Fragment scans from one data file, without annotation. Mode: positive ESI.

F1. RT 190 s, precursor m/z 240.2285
mass:
225.121 223.134 209.099 112.107 99.049 95.075 89.058 73.030 67.053 59.048
INTENSITY:
49.0 49.0 42.8 42.8 42.8 49.0 49.0 49.0 100.0 49.0

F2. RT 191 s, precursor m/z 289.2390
mass:
163.077 160.085 147.844 141.149 133.062 109.101 107.055 102.087 95.081 91.050 85.100 83.082 79.051 69.031 67.051 57.044
INTENSITY:
100.0 41.7 41.7 41.7 50.0 100.0 50.0 41.7 50.0 41.7 50.0 50.0 41.7 50.0 50.0 50.0

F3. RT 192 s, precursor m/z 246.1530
mass:
146.118 123.116 106.084 102.090 85.064 84.080 83.084 81.070 69.070 67.055 67.050 60.045 57.070 55.054 44.049
INTENSITY:
100.0 2.4 47.5 6.9 12.9 15.7 2.4 8.4 6.0 4.1 2.4 3.8 9.8 4.6 31.8

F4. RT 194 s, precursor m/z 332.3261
mass:
332.330 272.205 240.271 239.122 220.086 207.030 196.209 183.078 140.079 107.082 98.984 95.081 91.055 83.089 79.011 68.050 58.065 56.051
INTENSITY:
55.5 7.2 54.8 7.2 7.2 65.5 7.2 8.3 7.2 7.2 42.1 7.2 100.0 7.2 7.2 7.2 25.2 7.2

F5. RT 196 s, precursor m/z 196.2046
mass:
166.083 164.031 150.052 137.059 136.051 127.043 110.070 109.007 91.055 91.051 73.028 56.051
INTENSITY:
32.9 32.9 28.8 67.1 32.9 32.9 28.8 32.9 100.0 32.9 67.1 67.1

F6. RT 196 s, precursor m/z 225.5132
mass:
209.020 197.069 165.069 151.076 149.008 105.070 105.033 99.045 95.063 91.054 88.041 81.073 77.037 68.998 57.071 53.040 45.034 42.033
INTENSITY:
7.5 7.5 22.4 7.5 7.5 15.0 100.0 7.5 7.5 15.0 15.0 22.4 49.5 15.0 22.4 6.5 15.0 7.5

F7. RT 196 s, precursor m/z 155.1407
mass:
113.057 93.028 80.971 69.033 58.063 55.054 43.028 41.037
INTENSITY:
32.9 32.9 32.9 67.1 100.0 67.1 67.1 32.9

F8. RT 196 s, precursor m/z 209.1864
mass:
167.077 164.024 122.053 96.080 79.054 71.047
INTENSITY:
100.0 87.5 100.0 100.0 100.0 87.5

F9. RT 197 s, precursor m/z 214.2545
mass:
166.073 122.084 100.078 97.049 82.029 71.087 57.070 51.021 46.064 43.055 41.038
INTENSITY:
17.2 19.7 40.2 17.2 17.2 17.2 80.3 17.2 59.8 100.0 40.2

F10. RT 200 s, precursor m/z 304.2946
mass:
212.237 113.060 111.116 91.054 71.047 69.069 58.064 57.069 55.056 43.054 41.039
INTENSITY:
43.7 9.2 68.3 100.0 4.0 86.0 27.3 2.3 5.6 5.4 3.2

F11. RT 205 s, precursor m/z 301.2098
mass:
249.089 189.132 155.042 140.139 139.111 123.078 116.060 110.027 109.070 105.072 90.062 84.082 81.067 79.050 69.070 59.061 58.064 44.048
INTENSITY:
9.7 9.7 4.8 19.4 4.8 9.7 4.8 4.8 9.7 4.8 9.7 9.7 9.7 4.8 9.7 19.4 100.0 9.7

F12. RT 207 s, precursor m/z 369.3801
mass:
369.382 327.076 324.324 280.081 181.039 161.133 112.037 73.026 69.070
INTENSITY:
22.5 6.5 100.0 6.5 6.5 6.5 6.5 7.4 6.5

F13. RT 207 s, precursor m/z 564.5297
mass:
547.319 546.535 534.508 529.312 503.318 356.361 226.216 221.144 208.203 196.211 177.112 175.098 133.083 131.069 124.114 95.083 89.059 87.043
INTENSITY:
10.6 10.6 10.6 3.4 14.0 6.9 6.9 17.4 66.3 6.9 28.3 6.9 43.7 6.9 2.9 3.4 100.0 3.4

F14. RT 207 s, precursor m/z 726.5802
mass:
726.569 667.474 667.427 585.505 585.478 585.458 564.540 548.524 546.519 543.447 534.531 534.482 392.292 392.270 335.262 208.204 184.073 146.980
INTENSITY:
51.9 5.7 14.5 100.0 40.3 23.5 14.5 5.7 45.7 5.7 8.8 2.8 25.4 2.8 47.2 11.6 47.2 2.8

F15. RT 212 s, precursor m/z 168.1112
mass:
150.057 112.080 109.104 95.056 84.087 83.062 81.044 71.057 68.046 65.036 54.033 45.030
INTENSITY:
8.7 8.7 2.9 100.0 2.9 5.8 8.7 5.8 8.7 2.9 2.9 5.8

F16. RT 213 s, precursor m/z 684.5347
mass:
543.418 504.472 492.480 489.065 430.078 429.090 429.061 400.972 356.063 355.076 341.017 295.106 281.051 221.084 208.208 207.037 147.066 73.047
INTENSITY:
7.2 28.5 4.7 4.7 7.2 100.0 7.0 4.7 4.7 24.8 32.6 11.9 7.2 11.9 11.9 7.2 9.6 4.7

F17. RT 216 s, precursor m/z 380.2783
mass:
281.995 235.119 173.079 115.069 111.055 89.057 84.079 81.068 58.064
INTENSITY:
42.8 42.8 49.0 42.8 49.0 100.0 49.0 42.8 100.0

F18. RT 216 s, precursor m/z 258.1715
mass:
240.999 223.980 207.036 207.019 123.118 123.045 105.027 93.066 71.085 67.053 57.034 45.035 45.032
INTENSITY:
32.9 28.8 100.0 32.9 67.1 32.9 28.8 32.9 28.8 32.9 67.1 32.9 32.9

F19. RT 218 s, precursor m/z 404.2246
mass:
404.226 281.050 265.190 239.149 223.058 207.032 191.141 181.104 173.128 154.078 148.106 133.108 131.083 127.082 109.103 109.099 93.068 77.038
INTENSITY:
32.4 64.8 32.4 32.4 64.8 100.0 32.4 32.4 32.4 64.8 32.4 64.8 32.4 32.4 64.8 32.4 32.4 27.0

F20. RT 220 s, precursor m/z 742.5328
mass:
742.525 601.514 184.070
INTENSITY:
2.2 100.0 2.6

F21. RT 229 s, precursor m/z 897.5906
mass:
897.584 751.523 625.332 622.480 604.963 504.332 504.320 487.307 394.269 353.098 348.270 336.055 232.061 221.091 215.045 197.064 121.040
INTENSITY:
100.0 7.6 19.4 7.6 3.2 26.0 19.4 3.8 7.6 11.7 3.8 7.6 11.7 3.2 11.7 3.2 7.6

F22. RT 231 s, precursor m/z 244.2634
mass:
180.174 163.150 121.100 107.085 97.102 97.064 95.085 93.068 85.102 83.085 81.070 71.085 69.071 62.060 57.069 55.054 44.049 43.054
INTENSITY:
41.5 19.1 32.8 37.7 36.9 17.3 66.6 23.7 20.6 79.1 49.0 78.2 36.5 100.0 94.3 57.7 86.9 59.3

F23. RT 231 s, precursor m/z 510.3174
mass:
341.304 339.291 338.282 338.271 155.005 95.086 72.045
INTENSITY:
20.1 6.3 24.5 11.0 6.3 3.1 100.0

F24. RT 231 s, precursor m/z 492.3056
mass:
338.276 337.255 335.251 321.126 263.228 233.221 184.126 109.095 89.055 72.041
INTENSITY:
100.0 67.1 67.1 28.8 67.1 28.8 28.8 32.9 28.8 67.1

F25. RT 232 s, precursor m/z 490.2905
mass:
437.323 335.262 316.181 244.205 219.069 202.080 87.041 72.046 72.040
INTENSITY:
6.0 14.1 6.0 6.9 6.0 6.9 6.0 100.0 21.0

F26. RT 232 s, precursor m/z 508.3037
mass:
339.291 72.045
INTENSITY:
16.9 100.0

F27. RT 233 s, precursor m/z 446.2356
mass:
342.004 257.972 246.128 208.953 202.110 123.118 107.964
INTENSITY:
5.8 5.1 23.7 5.8 100.0 17.6 5.1

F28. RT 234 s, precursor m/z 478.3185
mass:
478.315 420.136 355.066 341.009 328.244 300.376 281.040 271.137 187.154 72.040
INTENSITY:
100.0 17.2 40.2 17.2 17.2 17.2 19.7 17.2 17.2 19.7

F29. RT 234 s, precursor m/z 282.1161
mass:
265.996 237.997 177.066 152.033 150.076 150.023 124.077 57.032
INTENSITY:
7.2 6.3 6.3 14.6 100.0 7.2 6.3 7.2

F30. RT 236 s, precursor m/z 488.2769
mass:
391.348 295.986 149.018 85.100 72.044 59.060
INTENSITY:
6.4 6.4 6.4 6.4 100.0 6.4

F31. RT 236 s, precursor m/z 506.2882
mass:
337.276 337.253 72.045
INTENSITY:
10.7 5.1 100.0

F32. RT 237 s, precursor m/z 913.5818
mass:
913.586 886.402 812.580 641.334 641.291 597.475 520.340 492.321 394.261 369.091 335.107 301.112 258.148 248.069 225.041 205.189 145.058 69.073
INTENSITY:
100.0 10.9 10.9 60.9 10.9 10.9 21.8 33.6 10.9 96.4 9.1 9.1 9.1 44.6 21.8 9.1 10.9 9.1

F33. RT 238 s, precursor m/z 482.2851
mass:
313.267 283.176 177.114 133.088 89.060 72.045 45.034
INTENSITY:
23.2 3.6 7.1 7.1 14.4 100.0 5.3

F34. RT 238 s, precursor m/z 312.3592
mass:
312.362 253.023 210.050 137.046 133.109 85.028 57.067
INTENSITY:
100.0 3.7 3.7 4.3 3.7 3.7 3.7

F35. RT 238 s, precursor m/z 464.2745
mass:
431.083 429.096 429.076 343.033 343.012 341.017 340.996 326.982 223.063 207.030 197.122 149.063 147.064 137.051 74.046 73.048 72.045 72.040
INTENSITY:
7.6 4.9 2.5 12.6 49.9 12.6 2.5 4.9 4.9 7.6 2.1 4.9 18.8 2.1 7.6 7.6 100.0 18.3

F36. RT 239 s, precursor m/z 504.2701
mass:
486.256 433.226 419.076 335.257 335.242 313.267 285.248 266.042 192.008 173.861 143.033 120.966 110.104 72.044
INTENSITY:
4.8 90.1 4.8 16.7 11.2 28.0 4.8 4.8 11.2 4.8 4.8 11.2 4.8 100.0

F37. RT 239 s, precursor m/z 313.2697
mass:
268.114 135.115 98.098 95.083 91.053 85.093 81.068 71.085 65.034 57.069
INTENSITY:
28.8 32.9 28.8 32.9 100.0 32.9 28.8 67.1 32.9 67.1

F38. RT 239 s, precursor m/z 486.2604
mass:
365.347 314.278 313.269 313.247 235.100 217.070 173.029 155.012 155.000 127.032 99.041 89.060 85.026 81.031 67.052
INTENSITY:
4.4 100.0 10.2 5.0 4.4 4.4 4.4 10.2 5.0 5.0 5.0 4.4 5.0 5.0 4.4

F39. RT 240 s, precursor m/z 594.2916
mass:
577.277 504.315 435.378 415.219 377.101 328.313 310.310 302.139 273.226 208.200 133.054 119.085 112.054 88.050
INTENSITY:
9.1 3.9 3.9 18.1 3.9 4.4 9.1 3.9 3.9 4.4 4.4 100.0 4.4 3.9

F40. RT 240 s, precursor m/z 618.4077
mass:
601.431 475.290 459.316 407.171 352.140 334.127 313.318 273.072 198.159 184.065 173.128 111.056 99.045
INTENSITY:
43.8 100.0 43.8 43.8 50.0 50.0 43.8 43.8 43.8 50.0 43.8 100.0 43.8

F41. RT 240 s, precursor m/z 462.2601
mass:
429.078 361.085 341.016 324.976 223.067 207.037 147.065 73.048 72.044
INTENSITY:
6.0 4.0 100.0 4.0 6.0 4.0 19.0 20.7 52.8

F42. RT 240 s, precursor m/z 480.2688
mass:
445.190 328.145 311.259 289.091 281.046 269.204 177.114 155.007 95.063 91.055 72.046 59.063
INTENSITY:
6.2 6.2 14.6 6.2 14.6 6.2 6.2 7.1 21.7 6.2 100.0 6.2

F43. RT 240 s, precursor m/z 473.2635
mass:
456.348 419.284 137.003 59.060
INTENSITY:
100.0 87.5 100.0 100.0

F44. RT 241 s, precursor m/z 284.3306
mass:
202.118 197.087 136.054 105.037 94.033 88.049 81.070 77.042 54.037
INTENSITY:
100.0 42.9 49.0 42.9 42.9 100.0 49.0 42.9 100.0

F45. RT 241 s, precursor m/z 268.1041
mass:
223.971 223.964 208.035 200.105 181.133 153.088 136.061 128.076 86.032 72.045 59.047
INTENSITY:
50.0 24.5 24.5 50.0 21.4 21.4 100.0 21.4 21.4 21.4 50.0

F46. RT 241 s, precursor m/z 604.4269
mass:
512.486 266.254 265.248 265.232 169.201 121.093 109.098 95.086 82.069 71.085 67.054 57.072
INTENSITY:
67.1 100.0 100.0 32.9 32.9 32.9 32.9 67.1 32.9 67.1 67.1 28.8

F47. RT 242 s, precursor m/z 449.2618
mass:
431.192 396.350 328.316 313.241 271.055 154.999 120.078 59.061 59.058
INTENSITY:
17.8 15.6 15.6 17.8 15.6 17.8 15.6 100.0 54.1

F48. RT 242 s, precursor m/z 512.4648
mass:
453.402 453.375 351.359 340.279 337.263 327.205 177.105 139.141 133.086 97.099 89.060 85.025 81.069 60.080
INTENSITY:
22.6 8.1 5.4 10.8 2.7 5.4 2.7 2.3 8.1 2.7 5.4 100.0 2.3 10.8

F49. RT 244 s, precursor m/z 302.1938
mass:
145.048 123.120 116.073 101.023 95.086 84.081 81.068 79.056 59.062 58.066 42.033
INTENSITY:
4.8 13.3 3.2 4.8 3.2 3.2 8.1 3.2 100.0 95.8 4.8

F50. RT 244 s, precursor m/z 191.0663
mass:
191.068 174.035 164.054 149.049 146.045 146.040 137.045 133.099 132.022 123.065 121.051 113.055 106.040 104.019 96.053 94.039 79.031 43.028
INTENSITY:
5.3 5.3 7.9 10.6 10.6 5.3 37.7 5.3 24.2 5.3 100.0 5.3 5.3 2.6 7.9 71.8 7.9 5.3

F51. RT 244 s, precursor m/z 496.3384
mass:
341.310 339.284 337.282 283.161 195.119 177.112 171.124 152.147 133.083 92.020 89.059 86.061 72.045 70.028 59.048
INTENSITY:
13.4 27.4 6.7 6.7 13.4 27.4 5.6 5.6 13.4 5.6 27.4 20.7 100.0 5.6 6.7

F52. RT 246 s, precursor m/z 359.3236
mass:
342.091 306.175 298.272 298.255 241.148 80.945 59.057
INTENSITY:
23.9 6.9 100.0 23.9 6.9 7.8 7.8

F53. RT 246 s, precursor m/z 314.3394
mass:
314.338 296.327 281.058 103.021 81.072 71.087 59.064 58.068 44.051
INTENSITY:
100.0 9.3 3.0 3.0 2.7 9.3 3.0 9.3 9.3

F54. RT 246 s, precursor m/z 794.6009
mass:
794.591 736.581 735.470 735.428 653.547 619.464 606.548 606.524 597.479 184.071
INTENSITY:
76.0 7.8 3.6 5.9 5.6 2.7 11.2 2.7 2.7 100.0

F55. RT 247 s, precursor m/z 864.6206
mass:
806.570 786.609 589.511 184.075 166.062
INTENSITY:
100.0 6.5 9.7 18.0 2.8

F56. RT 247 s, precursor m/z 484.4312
mass:
484.430 425.344 354.274 323.327 323.322 312.255 85.028 74.063
INTENSITY:
100.0 4.3 1.9 4.3 2.1 6.5 78.8 1.9

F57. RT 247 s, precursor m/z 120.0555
mass:
120.056 103.041 93.043 92.048 79.051 78.032 76.016 66.033 60.046 52.019 45.034 43.021
INTENSITY:
100.0 5.7 14.5 8.8 5.7 8.8 2.9 8.8 14.5 8.8 11.6 5.7

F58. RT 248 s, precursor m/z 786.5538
mass:
786.557 784.579 185.076 184.073
INTENSITY:
2.2 2.1 2.0 100.0

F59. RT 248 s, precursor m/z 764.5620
mass:
721.472 706.543 623.508 621.506 337.269 185.082 184.070
INTENSITY:
3.8 2.5 62.3 2.5 2.5 2.5 100.0

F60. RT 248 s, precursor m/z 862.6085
mass:
862.614 804.552 804.500 800.578 602.541 599.508 591.535 262.047 184.073
INTENSITY:
8.3 100.0 17.0 4.1 4.1 4.1 4.1 4.1 21.6

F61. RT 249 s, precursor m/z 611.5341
mass:
401.964 357.056 356.068 355.071 354.965 311.259 285.015 281.051 272.985 267.997 266.992 222.081 221.083 207.029 173.131 147.064 133.086 57.033
INTENSITY:
18.8 18.8 100.0 60.9 9.2 8.0 8.0 28.0 8.0 37.5 9.2 18.8 28.0 9.2 8.0 18.8 8.0 9.2

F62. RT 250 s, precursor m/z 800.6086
mass:
800.610 800.602 786.605 742.525 741.471 659.597 645.473 601.501 573.488 184.073
INTENSITY:
41.3 25.5 100.0 3.8 3.8 3.8 3.8 3.8 3.8 64.5

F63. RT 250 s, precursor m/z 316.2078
mass:
316.211 248.097 195.022 175.076 142.127 132.986 123.116 121.100 116.105 112.049 84.082 81.069 76.076 75.046 75.045
INTENSITY:
11.3 4.9 4.9 4.9 11.3 4.9 32.4 5.6 100.0 4.9 11.3 11.3 28.2 5.6 5.6

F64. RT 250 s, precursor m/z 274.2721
mass:
256.254 244.176 109.007 87.047 69.073 45.031
INTENSITY:
100.0 28.8 67.1 32.9 28.8 28.8

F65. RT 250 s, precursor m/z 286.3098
mass:
215.140 119.077 109.101 59.060 57.067 41.907
INTENSITY:
42.9 49.0 49.0 100.0 49.0 42.9

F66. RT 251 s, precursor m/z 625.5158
mass:
608.135 337.265 296.107 222.096
INTENSITY:
87.5 100.0 100.0 87.5

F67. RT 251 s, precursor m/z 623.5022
mass:
609.836 385.362 339.282 337.274 295.095 175.149 111.112 95.085 81.073
INTENSITY:
21.4 21.4 74.5 100.0 21.4 21.4 21.4 50.0 24.5

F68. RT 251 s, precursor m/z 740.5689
mass:
599.502
INTENSITY:
100.0

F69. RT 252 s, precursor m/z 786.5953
mass:
786.597 784.580 185.076 184.073
INTENSITY:
100.0 2.0 2.2 95.2

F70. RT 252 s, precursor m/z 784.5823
mass:
784.580 184.073
INTENSITY:
79.9 100.0

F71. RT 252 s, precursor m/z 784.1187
mass:
184.075
INTENSITY:
100.0

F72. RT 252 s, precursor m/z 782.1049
mass:
184.072
INTENSITY:
100.0

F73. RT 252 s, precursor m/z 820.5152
mass:
820.525 788.609 787.608 762.650 762.588 761.442 761.435 621.501 185.078 184.072 162.953 86.096
INTENSITY:
100.0 71.1 2.9 5.9 18.8 23.8 11.2 2.9 4.4 15.8 2.9 1.4

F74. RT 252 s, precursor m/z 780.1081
mass:
721.461 639.572 639.547 184.074
INTENSITY:
6.3 9.0 2.3 100.0
